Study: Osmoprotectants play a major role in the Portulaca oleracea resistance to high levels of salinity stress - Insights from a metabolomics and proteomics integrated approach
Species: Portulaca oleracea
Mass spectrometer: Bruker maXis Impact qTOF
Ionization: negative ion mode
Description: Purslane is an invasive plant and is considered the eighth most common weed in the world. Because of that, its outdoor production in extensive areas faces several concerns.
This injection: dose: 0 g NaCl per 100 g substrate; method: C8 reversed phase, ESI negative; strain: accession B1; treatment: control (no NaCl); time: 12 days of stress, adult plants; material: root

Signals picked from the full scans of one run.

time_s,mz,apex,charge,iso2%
4,657.9,1.9e3,-,-
4,725.9,1.7e3,-,-
4,522.9,9.7e2,-,-
5,113.0,7.7e4,1,-
5,862.8,7.9e2,-,-
5,207.0,2.4e3,-,-
5,251.0,9.2e2,-,-
5,89.0,5.8e2,-,-
5,249.0,7.5e4,-,-
5,452.9,5.7e4,1,2
5,929.8,1.5e3,-,-
5,658.9,7.8e2,-,-
6,316.9,9.4e4,1,1
6,384.9,6.2e4,1,2
6,520.9,4.4e4,1,-
6,588.9,4.1e4,1,2
6,181.0,1.9e4,-,-
6,793.4,1.7e3,-,-
6,656.9,2.4e4,-,-
6,792.9,2.0e4,1,4
6,996.8,6.7e3,1,-
6,826.9,5.4e3,1,-
6,894.8,5.3e3,1,-
6,962.8,3.8e3,1,-
6,758.9,2.7e3,-,-
6,895.3,2.1e3,-,-
6,929.3,1.9e3,-,-
6,827.4,1.8e3,-,-
6,963.3,1.5e3,-,-
6,997.3,1.4e3,-,-
6,759.4,8.6e2,-,-
6,724.9,2.2e4,-,-
6,860.8,1.6e4,1,-
6,928.8,1.0e4,-,-
6,250.0,2.5e3,-,-
6,861.3,2.0e3,-,-
7,306.9,8.6e2,-,-
11,97.0,9.8e2,-,-
13,97.0,9.8e2,-,-
42,235.9,1.5e3,-,-
44,131.0,1.7e3,-,-
44,388.9,2.2e3,-,-
44,387.9,2.1e3,-,-
44,303.9,1.2e3,-,-
44,616.9,8.6e2,-,-
44,273.0,2.1e4,1,28
44,159.0,6.4e3,1,17
44,386.9,4.3e3,-,-
44,500.9,3.6e3,-,-
44,502.9,2.5e3,1,-
44,501.9,2.2e3,-,-
44,614.9,7.9e2,-,-
44,417.9,5.6e2,-,-
45,115.0,3.7e3,-,-
45,288.9,6.2e2,-,-
45,389.9,6.9e2,-,-
49,264.9,3.5e3,-,-
49,416.9,1.6e3,-,-
49,181.0,1.1e3,-,-
49,280.9,4.0e3,-,-
49,348.9,3.7e3,-,-
49,249.0,2.0e3,-,-
49,196.9,1.9e3,-,-
49,332.9,1.7e3,-,-
49,600.8,8.8e2,-,-
49,282.9,8.2e2,-,-
50,113.0,9.5e3,-,-
50,129.0,4.6e3,-,-
50,432.9,2.1e3,-,-
50,448.8,1.7e3,-,-
50,516.8,1.6e3,-,-
50,500.8,1.4e3,-,-
50,366.9,7.9e2,-,-
50,364.9,3.0e3,-,-
50,296.9,1.7e3,-,-
50,380.8,1.0e3,-,-
50,532.8,8.2e2,-,-
50,212.9,6.6e2,-,-
51,205.0,1.2e3,-,-
52,207.0,2.8e3,-,-
52,177.0,7.7e2,-,-
54,225.1,1.6e3,-,-
54,179.1,8.9e2,-,-
55,341.1,2.0e3,-,-
55,387.1,7.3e2,-,-
56,333.1,8.4e3,-,-
56,202.9,2.5e3,-,-
56,259.0,1.8e3,-,-
56,292.9,1.6e3,-,-
57,79.0,1.3e4,-,-
57,334.1,7.7e2,-,-
58,195.1,2.1e3,-,-
59,194.9,2.9e3,-,-
59,179.1,1.5e3,-,-
59,209.0,1.0e3,-,-
60,97.0,3.0e4,-,-
60,187.0,1.5e3,-,-
60,99.0,1.1e3,-,-
60,277.0,9.8e2,-,-
60,89.0,1.5e4,-,-
61,87.9,2.2e3,-,-
61,231.9,1.2e3,-,-
61,187.9,9.6e2,-,-
61,371.1,1.3e3,-,-
62,245.0,1.6e3,-,-
63,223.0,5.8e2,-,-
66,387.1,9.8e2,-,-
70,267.1,5.3e3,-,-
70,565.0,6.3e2,-,-
71,179.1,1.2e4,-,-
71,484.0,1.2e3,-,-
71,521.2,3.4e3,-,-
71,439.1,3.2e3,-,-
71,781.2,1.1e3,-,-
72,341.1,2.4e5,1,2
72,387.1,8.4e4,1,2
72,683.2,6.1e4,1,5
72,431.1,1.3e4,1,-
72,729.2,4.9e3,1,-
75,377.1,1.6e3,-,-
79,455.1,6.1e2,-,-
80,379.1,6.0e2,-,-
80,729.2,7.7e2,-,-
82,389.1,8.7e2,-,-
82,455.1,6.0e2,-,-
83,475.1,7.7e2,-,-
86,89.0,6.3e2,-,-
86,134.0,8.8e2,-,-
86,115.0,6.0e3,-,-
86,289.0,9.5e2,-,-
87,133.0,1.7e4,-,-
89,191.0,6.4e2,-,-
96,341.1,6.7e2,-,-
96,281.1,6.2e2,-,-
101,549.2,8.9e2,-,-
109,89.0,6.4e2,-,-
152,87.0,8.5e2,-,-
153,191.0,1.5e4,-,-
153,111.0,3.6e3,-,-
153,85.0,5.1e2,-,-
154,436.0,6.4e2,-,-
154,129.0,7.7e2,-,-
154,173.0,6.7e2,-,-
154,405.0,1.1e3,-,-
155,192.0,1.2e3,-,-
158,97.0,8.0e2,-,-
165,203.0,5.3e3,-,-
177,97.0,6.1e2,-,-
190,97.0,6.7e2,-,-
230,97.0,6.2e2,-,-
234,113.0,5.4e2,-,-
241,113.0,5.8e2,-,-
246,97.0,5.7e2,-,-
265,97.0,7.5e2,-,-
271,113.0,6.0e2,-,-
379,314.1,6.7e2,-,-
388,153.1,3.8e3,-,-
389,315.1,2.6e4,-,-
390,113.0,7.8e2,-,-
392,383.1,1.5e3,-,-
392,632.2,6.5e2,-,-
392,653.2,6.0e2,-,-
392,315.1,5.0e4,1,2
393,351.1,2.4e3,-,-
393,631.2,2.1e3,-,-
393,353.1,9.6e2,-,-
402,153.1,1.4e3,-,-
404,165.0,6.0e2,-,-
408,409.2,9.0e2,-,-
412,313.1,1.2e3,-,-
413,153.1,1.6e3,-,-
416,203.1,1.2e3,-,-
421,284.1,3.3e3,1,-
432,355.1,1.0e3,-,-
445,407.1,8.5e2,-,-
452,304.1,4.2e3,-,-
452,207.1,1.9e4,1,-
452,416.1,1.5e3,-,-
453,348.1,1.1e4,1,-
453,305.1,8.1e2,-,-
453,209.1,7.4e2,-,-
471,165.0,1.5e3,-,-
471,121.0,1.1e3,-,-
519,206.1,1.2e3,-,-
528,581.2,6.4e2,-,-
535,521.2,1.5e3,-,-
536,521.2,1.4e3,-,-
542,175.0,5.7e2,-,-
570,175.0,7.5e2,-,-
576,187.1,1.3e3,-,-
594,235.9,5.7e2,-,-
606,175.0,6.6e2,-,-
621,175.0,6.6e2,-,-
628,235.9,6.6e2,-,-
629,241.1,2.8e3,-,-
631,235.9,6.9e2,-,-
639,175.0,5.4e2,-,-
639,235.9,7.6e2,-,-
645,116.9,6.0e2,-,-
648,235.9,8.6e2,-,-
